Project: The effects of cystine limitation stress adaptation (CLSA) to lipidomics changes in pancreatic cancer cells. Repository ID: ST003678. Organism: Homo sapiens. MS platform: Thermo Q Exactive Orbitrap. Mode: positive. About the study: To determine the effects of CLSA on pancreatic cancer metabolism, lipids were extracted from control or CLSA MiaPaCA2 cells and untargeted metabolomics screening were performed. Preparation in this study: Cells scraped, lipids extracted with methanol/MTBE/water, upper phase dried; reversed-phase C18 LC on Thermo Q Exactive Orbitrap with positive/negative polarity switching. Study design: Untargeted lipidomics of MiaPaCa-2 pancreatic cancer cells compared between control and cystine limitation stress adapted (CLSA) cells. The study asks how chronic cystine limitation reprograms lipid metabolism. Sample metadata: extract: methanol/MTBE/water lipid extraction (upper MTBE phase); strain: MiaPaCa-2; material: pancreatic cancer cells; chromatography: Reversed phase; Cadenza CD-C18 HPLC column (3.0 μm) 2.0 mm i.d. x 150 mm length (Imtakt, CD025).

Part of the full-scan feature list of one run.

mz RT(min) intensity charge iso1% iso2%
547.3999 17.58 6.3e6 - - -
718.5382 17.61 1.5e8 1 42 11
744.5539 17.61 1.3e8 1 47 11
689.5594 17.61 1.0e8 1 44 9
764.5220 17.61 1.2e7 1 50 18
738.5052 17.66 8.4e6 1 56 -
766.5744 17.66 7.9e6 1 46 -
740.5590 17.66 6.6e6 1 36 -
664.5280 17.71 2.0e7 1 42 -
858.6007 17.76 1.2e7 1 58 14
690.5426 17.76 6.1e6 1 55 -
832.5852 17.79 3.8e8 1 55 15
878.5754 17.82 9.1e6 1 44 16
806.5696 17.90 5.1e8 1 51 17
770.5696 17.90 5.1e7 1 50 12
764.5590 17.93 8.5e6 1 53 -
752.5228 17.93 6.6e6 1 34 -
740.5224 17.93 6.2e6 1 42 -
730.5384 17.99 3.4e7 1 46 -
472.2576 18.04 1.1e7 - - -
474.2552 18.04 1.0e7 - - -
716.5587 18.04 6.8e6 1 47 -
144.1748 18.04 6.8e6 1 13 -
702.5070 18.04 6.0e6 1 39 -
706.5384 18.10 1.3e7 - - -
792.5902 18.15 2.2e7 1 52 -
790.5383 18.21 7.6e7 1 49 13
703.5750 18.21 2.4e7 1 45 -
904.5913 18.21 6.1e6 1 38 -
766.5744 18.25 6.2e7 1 50 14
796.5852 18.25 1.1e7 1 47 14
536.5041 18.25 8.1e6 - - -
808.5849 18.29 3.9e8 1 51 14
764.5223 18.29 3.8e7 1 52 13
834.6005 18.31 1.2e8 1 54 16
758.5694 18.39 6.6e8 1 49 12
782.5693 18.39 4.1e8 1 45 14
706.5382 18.46 5.0e8 1 43 10
732.4855 18.48 7.5e6 - - -
732.5538 18.51 1.2e9 1 46 11
790.5744 18.56 2.0e7 1 41 -
703.5749 18.59 8.0e8 1 42 10
862.6248 18.66 4.1e7 1 49 -
784.5850 18.70 5.0e8 1 51 13
818.6057 18.73 3.7e7 1 50 15
729.5909 18.73 1.7e7 1 52 -
724.5284 18.73 1.0e7 1 50 -
758.5695 18.77 8.5e8 1 48 12
766.5381 18.77 7.6e7 1 51 15
792.5543 18.77 2.2e7 1 45 11
740.5226 18.80 6.3e7 1 49 -
792.5898 18.87 3.0e8 1 53 14
716.5226 18.87 8.8e7 1 45 11
836.5437 18.87 2.1e7 1 50 19
834.6007 18.87 1.9e7 1 49 18
690.5069 18.91 7.3e7 1 43 8
774.5434 18.91 2.3e7 1 52 -
664.4913 18.91 6.0e6 1 46 -
720.5540 18.95 4.4e7 1 44 13
748.5278 18.98 1.3e8 1 47 14
700.5724 18.98 7.6e7 1 46 11
808.5850 18.98 2.5e7 1 58 -
530.4783 18.98 7.3e6 - - -
810.6008 19.02 1.9e8 1 52 14
766.5746 19.07 9.8e7 1 50 -
822.6002 19.07 1.4e7 1 58 22
784.5852 19.12 3.3e8 1 48 -
742.5391 19.12 6.2e7 1 44 12
880.5911 19.12 2.5e7 1 54 20
742.5745 19.12 1.1e7 1 54 12
787.5949 19.12 8.1e6 1 20 -
854.5755 19.15 2.7e7 1 48 14
776.5589 19.15 1.8e7 1 50 13
669.3345 19.18 7.6e7 1 28 6
772.5852 19.21 2.4e8 1 51 13
904.5912 19.21 7.3e7 1 50 15
690.5434 19.21 3.9e7 1 37 -
716.5591 19.21 3.8e7 1 45 -
796.5832 19.21 9.4e6 1 57 -
705.5908 19.26 8.2e7 1 45 10
820.6215 19.26 3.9e7 1 57 14
746.5696 19.30 3.8e8 1 46 12
720.5540 19.33 2.0e8 1 43 9
750.5433 19.33 1.3e8 1 49 -
788.5434 19.33 9.8e6 1 39 -
766.5620 19.36 3.1e7 1 42 -
860.6162 19.36 9.8e6 1 48 -
768.5902 19.40 5.7e8 1 49 14
744.5904 19.40 3.7e7 1 41 -
838.5595 19.40 1.5e7 1 50 -
794.6058 19.42 2.0e8 1 53 14
762.5277 19.42 1.9e7 1 42 15
836.6157 19.44 6.4e7 1 54 14
798.6003 19.47 2.8e7 1 53 17
768.5562 19.47 1.8e7 - - -
692.5590 19.50 2.9e8 1 40 10
742.5744 19.50 2.3e7 1 49 -
776.5590 19.50 8.6e6 1 54 -
718.5745 19.53 4.1e8 1 45 11
810.6008 19.53 1.3e8 1 54 15
